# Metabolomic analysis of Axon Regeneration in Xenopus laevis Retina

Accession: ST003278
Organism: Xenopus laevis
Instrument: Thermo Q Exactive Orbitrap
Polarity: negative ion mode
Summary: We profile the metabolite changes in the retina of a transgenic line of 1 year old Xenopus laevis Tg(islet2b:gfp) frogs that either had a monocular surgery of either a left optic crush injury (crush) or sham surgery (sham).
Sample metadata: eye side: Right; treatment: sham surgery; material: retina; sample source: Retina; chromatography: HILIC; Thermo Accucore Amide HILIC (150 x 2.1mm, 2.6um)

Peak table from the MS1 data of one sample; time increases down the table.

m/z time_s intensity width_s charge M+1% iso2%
109.999 135 1.1e4 4 - - -
144.894 135 1.0e4 16 - - -
144.893 135 9.3e3 10 - - -
329.657 135 9.3e3 7 - - -
156.056 135 9.0e3 9 - - -
143.864 135 8.3e3 4 - - -
121.003 135 8.2e3 4 - - -
85.998 135 8.0e3 3 - - -
264.136 135 7.4e3 5 - - -
188.844 135 7.0e3 10 - - -
349.913 135 7.0e3 7 - - -
175.981 135 6.8e3 17 - - -
264.765 135 6.7e3 15 - - -
172.064 135 6.7e3 7 - - -
139.896 135 6.5e3 16 - - -
172.093 135 6.5e3 16 - - -
318.087 135 6.4e3 8 - - -
212.979 136 1.2e5 37 - - -
102.956 136 1.0e4 3 - - -
270.751 136 8.8e3 9 - - -
383.158 136 6.4e3 9 - - -
241.899 139 2.8e5 3 - - -
146.965 139 1.5e5 3 - - -
129.975 139 9.1e4 4 - - -
243.900 139 6.3e4 3 - - -
212.884 139 4.4e4 4 - - -
119.946 139 4.1e4 5 - - -
186.897 139 3.9e4 3 - - -
180.973 139 3.8e4 9 - - -
197.889 139 2.3e4 5 - - -
224.909 139 2.0e4 6 - - -
239.904 139 1.8e4 4 - - -
240.902 139 1.7e4 5 - - -
161.875 139 1.7e4 3 - - -
188.894 139 1.1e4 12 - - -
168.886 139 8.3e3 12 - - -
177.844 139 8.2e3 21 - - -
122.893 139 6.3e3 7 - - -
155.873 140 2.9e5 5 - - -
136.862 140 2.1e5 4 - - -
216.877 140 2.1e5 4 - - -
162.838 140 1.9e5 15 - - -
221.800 140 1.6e5 4 - - -
223.798 140 1.5e5 4 - - -
222.830 140 1.3e5 10 - - -
178.977 140 1.2e5 5 - - -
224.827 140 1.1e5 10 - - -
225.796 140 8.6e4 4 1 10 -
136.861 140 6.7e4 17 - - -
157.870 140 6.2e4 4 - - -
191.855 140 5.7e4 4 - - -
190.928 140 5.5e4 4 - - -
178.880 140 5.1e4 4 - - -
159.869 140 4.9e4 4 - - -
123.901 140 4.5e4 4 - - -
182.810 140 4.2e4 6 - - -
138.859 140 4.1e4 5 - - -
185.865 140 3.9e4 4 - - -
144.991 140 3.3e4 25 - - -
258.830 140 2.9e4 4 - - -
260.828 140 2.7e4 4 - - -
180.878 140 2.5e4 4 - - -
125.899 140 2.2e4 7 - - -
300.980 140 1.9e4 10 - - -
265.148 140 1.8e4 12 - - -
248.973 140 1.7e4 12 - - -
141.867 140 1.5e4 12 - - -
197.802 140 1.5e4 7 - - -
84.989 140 1.3e4 26 - - -
251.846 140 1.3e4 20 - - -
287.078 140 1.2e4 12 - - -
249.849 140 1.2e4 4 - - -
170.870 140 1.2e4 12 - - -
125.898 140 1.1e4 4 - - -
118.991 140 8.5e3 7 - - -
248.802 140 6.1e3 3 - - -
127.896 140 6.0e3 4 - - -
273.742 140 5.9e3 3 - - -
162.982 141 2.7e5 23 - - -
222.765 141 1.3e5 7 - - -
200.119 141 8.2e4 10 - - -
186.103 141 7.6e4 5 1 13 -
219.097 141 6.5e4 9 - - -
262.976 141 4.6e4 10 - - -
173.084 141 3.8e4 7 - - -
345.184 141 1.7e4 6 - - -
118.004 141 1.4e4 20 - - -
246.125 141 1.3e4 13 - - -
259.001 141 8.8e3 13 - - -
235.089 141 7.0e3 5 - - -
235.076 141 6.1e3 8 - - -
135.030 142 5.5e4 5 - - -
139.001 143 4.8e4 8 - - -
138.859 143 2.4e4 4 - - -
164.004 143 2.3e4 7 - - -
232.109 143 1.4e4 10 - - -
215.138 143 1.3e4 10 - - -
206.012 143 1.3e4 10 - - -
392.193 143 8.7e3 12 - - -
281.126 143 5.8e3 10 - - -
190.004 143 5.8e3 9 - - -
160.841 144 2.0e5 10 - - -
178.977 144 1.1e5 8 - - -
107.993 144 7.3e4 8 - - -
68.994 144 5.1e4 25 - - -
218.817 144 4.4e4 10 - - -
226.824 144 4.2e4 10 - - -
82.953 144 3.5e4 10 - - -
128.959 144 2.5e4 12 - - -
135.970 144 2.1e4 10 - - -
172.084 144 1.9e4 7 - - -
105.959 144 1.9e4 5 - - -
180.899 144 1.7e4 10 - - -
146.938 144 1.4e4 14 - - -
235.926 144 1.3e4 10 - - -
422.231 144 1.1e4 24 - - -
258.916 144 8.6e3 13 - - -
163.985 144 7.9e3 26 - - -
117.018 144 7.1e3 20 - - -
231.931 144 7.1e3 7 - - -
250.103 144 6.5e3 8 - - -
182.896 144 6.3e3 12 - - -
208.064 146 2.9e5 21 - - -
135.030 146 8.7e4 5 1 6 -
198.808 146 7.4e4 8 - - -
196.811 146 5.7e4 6 - - -
255.822 146 3.7e4 6 - - -
257.819 146 3.7e4 6 - - -
328.128 146 3.6e4 10 - - -
173.084 146 3.6e4 3 1 12 -
236.081 146 2.4e4 10 - - -
203.799 146 2.3e4 19 - - -
181.036 146 2.2e4 10 - - -
381.160 146 2.2e4 9 1 26 39
148.007 146 2.0e4 22 - - -
197.812 146 1.9e4 16 - - -
408.179 146 1.8e4 10 - - -
259.816 146 1.5e4 8 - - -
298.943 146 1.3e4 14 - - -
418.081 146 1.3e4 10 - - -
156.056 146 1.2e4 3 - - -
201.122 146 8.7e3 12 - - -
336.078 147 1.4e5 10 1 14 -
135.030 147 9.3e4 4 1 6 -
352.073 147 7.3e4 10 1 16 -
277.131 147 6.5e4 9 1 13 -
186.001 147 5.5e4 10 - - -
249.099 147 5.0e4 9 - - -
386.075 147 4.7e4 10 - - -
263.115 147 4.6e4 9 1 11 -
220.814 147 4.3e4 10 - - -
300.097 147 2.7e4 12 1 15 -
436.072 147 2.7e4 13 1 16 -
314.113 147 2.6e4 10 1 14 -
260.141 147 1.9e4 9 - - -
197.803 147 1.8e4 16 - - -
362.970 147 1.6e4 12 - - -
138.005 147 1.6e4 12 - - -
368.084 147 1.4e4 10 - - -
222.811 147 1.4e4 10 - - -
438.244 147 1.3e4 13 - - -
231.071 147 1.3e4 9 - - -
102.956 147 1.3e4 5 - - -
172.092 147 1.2e4 12 - - -
78.918 147 1.1e4 3 - - -
85.998 147 1.1e4 5 - - -
118.013 147 9.2e3 10 - - -
222.080 147 9.1e3 18 - - -
257.053 147 7.6e3 10 - - -
219.090 147 7.4e3 15 - - -
203.844 147 7.1e3 16 - - -
273.827 147 6.6e3 9 - - -
161.849 147 6.6e3 9 - - -
94.003 147 6.2e3 16 - - -
536.065 147 5.9e3 23 - - -
148.952 149 6.2e3 12 - - -
241.899 150 2.5e5 4 - - -
146.965 150 2.3e5 4 - - -
216.877 150 1.8e5 4 - - -
207.836 150 1.7e5 4 - - -
205.839 150 1.6e5 4 - - -
129.975 150 1.4e5 4 - - -
92.006 150 1.3e5 4 - - -
134.865 150 1.3e5 4 - - -
193.815 150 1.0e5 4 - - -
136.862 150 1.0e5 4 - - -
82.971 150 8.1e4 15 - - -
190.928 150 7.5e4 4 - - -
421.227 150 6.4e4 24 - - -
209.834 150 5.9e4 4 - - -
180.973 150 5.8e4 4 - - -
191.855 150 5.1e4 5 - - -
207.918 150 3.6e4 10 - - -
240.902 150 3.1e4 7 - - -
137.008 150 3.1e4 4 - - -
197.963 150 2.8e4 6 - - -
248.961 150 2.4e4 4 - - -
189.931 150 2.2e4 4 - - -
249.849 150 2.2e4 5 - - -
213.883 150 2.0e4 8 - - -
105.018 150 1.8e4 5 - - -
170.870 150 1.3e4 4 - - -
145.949 150 1.2e4 8 - - -
219.855 150 1.1e4 13 - - -
196.947 150 1.0e4 10 - - -
316.948 150 9.8e3 9 - - -
311.169 150 9.6e3 4 - - -
172.867 150 9.2e3 21 - - -
221.852 150 8.8e3 8 - - -
163.846 150 8.7e3 18 - - -
264.935 150 7.7e3 18 - - -
188.933 150 5.7e3 14 - - -
80.974 155 2.1e5 4 - - -
187.860 155 1.8e5 4 - - -
189.858 155 1.1e5 4 - - -
132.867 155 1.0e5 3 - - -
82.971 155 8.0e4 4 - - -
82.953 155 5.7e4 10 - - -
164.835 155 5.4e4 4 - - -
196.811 155 4.0e4 5 - - -
84.950 155 2.2e4 16 - - -
135.970 155 2.0e4 4 - - -
207.918 155 8.0e3 4 - - -
187.861 157 3.3e4 6 - - -
197.803 158 1.1e4 7 - - -
158.990 159 3.0e5 30 - - -
146.965 159 2.7e5 5 - - -
80.974 159 2.6e5 6 1 1 34
129.975 159 2.2e5 3 - - -
134.864 159 1.8e5 6 - - -
205.839 159 1.6e5 6 - - -
82.953 159 1.6e5 8 - - -
207.836 159 1.5e5 6 - - -
92.006 159 1.4e5 6 - - -
107.993 159 1.3e5 4 - - -
180.973 159 1.2e5 4 - - -
128.959 159 1.1e5 4 - - -
421.227 159 9.7e4 5 1 22 -
190.928 159 9.2e4 5 - - -
181.036 159 7.5e4 6 - - -
119.946 159 7.3e4 4 - - -
178.815 159 7.1e4 6 - - -
248.961 159 5.5e4 4 - - -
176.817 159 5.3e4 6 - - -
209.833 159 5.3e4 5 - - -
91.004 159 4.5e4 4 - - -
197.963 159 3.9e4 4 - - -
167.931 159 3.6e4 6 - - -
136.861 159 3.5e4 6 - - -
196.947 159 2.8e4 3 - - -
145.949 159 2.8e4 6 - - -
316.948 159 2.3e4 5 - - -
124.923 159 2.2e4 4 - - -
171.007 159 2.1e4 6 - - -
102.956 159 2.0e4 5 - - -
204.791 159 1.9e4 6 - - -
156.056 159 1.9e4 4 - - -
264.935 159 1.9e4 3 - - -
162.939 159 1.9e4 7 - - -
121.943 159 1.9e4 6 - - -
105.959 159 1.8e4 6 - - -
325.185 159 1.7e4 7 - - -
221.852 159 1.7e4 5 - - -
188.861 159 1.7e4 6 - - -
159.878 159 1.7e4 7 - - -
126.921 159 1.7e4 5 - - -
206.789 159 1.6e4 7 - - -
219.855 159 1.5e4 6 - - -
138.859 159 1.4e4 5 - - -
177.844 159 1.2e4 6 - - -
78.918 159 1.2e4 6 - - -
198.026 159 1.2e4 7 - - -
124.983 159 1.2e4 7 - - -
195.816 159 1.0e4 16 - - -
208.786 159 1.0e4 6 - - -
163.846 159 9.7e3 7 - - -
339.200 159 9.7e3 6 - - -
161.849 159 9.5e3 4 - - -
332.923 159 9.2e3 5 - - -
161.875 159 8.6e3 7 - - -
157.862 159 8.6e3 6 - - -
297.153 159 8.3e3 7 - - -
179.841 159 8.0e3 7 - - -
90.998 159 7.6e3 3 - - -
115.003 159 6.2e3 8 - - -
90.994 159 6.1e3 8 - - -
199.886 159 6.1e3 7 - - -
91.008 159 6.0e3 5 - - -
232.930 159 5.7e3 6 - - -
160.841 160 2.9e5 6 1 4 102
189.858 160 2.5e5 5 1 2 13
241.758 160 2.0e5 6 1 3 69
239.760 160 1.3e5 6 - - -
134.865 160 1.1e5 6 - - -
178.977 160 1.1e5 14 - - -
165.000 160 1.1e5 7 - - -
164.835 160 9.4e4 6 - - -
139.001 160 5.3e4 7 - - -
186.001 160 4.4e4 4 - - -
194.988 160 4.2e4 15 - - -
245.752 160 4.1e4 6 - - -
135.970 160 3.9e4 7 - - -
172.084 160 3.2e4 14 - - -
207.918 160 2.4e4 5 - - -
298.943 160 2.0e4 6 - - -
418.081 160 1.8e4 6 1 16 -
233.808 160 1.7e4 6 - - -
231.810 160 1.6e4 6 - - -
197.889 160 1.5e4 7 - - -
353.076 160 1.4e4 5 - - -
170.870 160 1.3e4 6 - - -
213.883 160 1.2e4 5 - - -
169.928 160 1.2e4 5 - - -
224.909 160 1.1e4 8 - - -
186.864 160 8.6e3 7 - - -
203.844 160 8.5e3 6 - - -
199.800 160 8.3e3 9 - - -
536.065 160 7.4e3 7 - - -
222.765 160 7.2e3 7 - - -
172.867 160 7.1e3 9 - - -
258.819 160 6.7e3 4 - - -
126.904 160 5.9e3 6 - - -
350.094 160 5.6e3 3 - - -
135.030 161 3.2e5 5 1 5 -
256.050 161 2.2e5 5 - - -
186.103 161 1.7e5 6 - - -
214.135 161 1.6e5 6 - - -
336.078 161 1.5e5 5 1 17 -
255.822 161 9.3e4 6 - - -
173.084 161 8.8e4 5 1 13 -
257.819 161 8.0e4 5 - - -
258.047 161 7.3e4 7 - - -
198.808 161 7.1e4 6 - - -
386.075 161 6.0e4 5 1 14 -
391.189 161 5.9e4 6 1 22 -
172.091 161 5.1e4 6 - - -
328.128 161 4.7e4 5 - - -
172.083 161 4.3e4 4 - - -
381.160 161 4.2e4 5 1 15 30
174.094 161 4.0e4 6 - - -
300.097 161 3.6e4 5 1 20 -
345.184 161 3.3e4 6 1 15 -
436.072 161 3.1e4 5 - - -
252.014 161 3.0e4 5 1 16 97
259.817 161 2.8e4 5 - - -
246.125 161 2.8e4 6 - - -
408.179 161 2.4e4 5 - - -
203.018 161 2.1e4 7 - - -
231.071 161 1.9e4 5 - - -
201.122 161 1.9e4 6 - - -
594.323 161 1.6e4 5 1 39 -
146.938 161 1.6e4 5 - - -
138.005 161 1.3e4 9 - - -
287.078 161 1.3e4 6 - - -
237.765 161 1.2e4 7 - - -
110.999 161 1.1e4 6 - - -
114.016 161 1.0e4 5 - - -
235.090 161 1.0e4 7 - - -
298.097 161 1.0e4 6 - - -
109.998 161 1.0e4 5 - - -
218.103 161 1.0e4 5 - - -
231.932 161 9.3e3 6 - - -
433.236 161 7.7e3 6 - - -
182.896 161 7.2e3 6 - - -
162.902 161 7.1e3 6 - - -
179.902 161 6.8e3 6 - - -
181.837 161 5.9e3 9 - - -
117.020 161 5.6e3 6 - - -
166.832 162 9.9e3 7 - - -
261.144 162 7.3e3 6 - - -
87.724 162 6.0e3 7 - - -
158.990 165 1.7e5 4 - - -
198.808 167 5.3e4 6 - - -
189.858 168 7.3e4 4 - - -
80.974 169 2.3e5 5 - - -
162.982 172 2.9e5 18 - - -
164.835 172 1.3e5 3 - - -
84.950 172 1.1e5 5 - - -
191.855 172 5.9e4 4 - - -
345.184 172 4.8e4 5 1 19 -
189.931 172 4.1e4 4 - - -
105.018 172 3.9e4 3 - - -
102.956 172 3.5e4 5 - - -
368.085 172 2.5e4 5 - - -
157.870 172 2.4e4 5 - - -
89.023 172 1.6e4 5 - - -
198.027 172 1.2e4 7 - - -
209.061 172 1.2e4 4 - - -
789.531 172 8.3e3 10 - - -
98.948 172 8.1e3 5 - - -
126.904 172 7.0e3 17 - - -
87.726 172 6.9e3 8 - - -
211.831 172 6.8e3 5 - - -
238.093 172 6.3e3 5 - - -
468.078 172 5.7e3 5 - - -
87.723 172 5.7e3 5 - - -
214.135 173 3.0e5 4 - - -
186.103 173 2.9e5 4 1 15 -
193.815 173 2.8e5 5 - - -
107.993 173 2.6e5 5 - - -
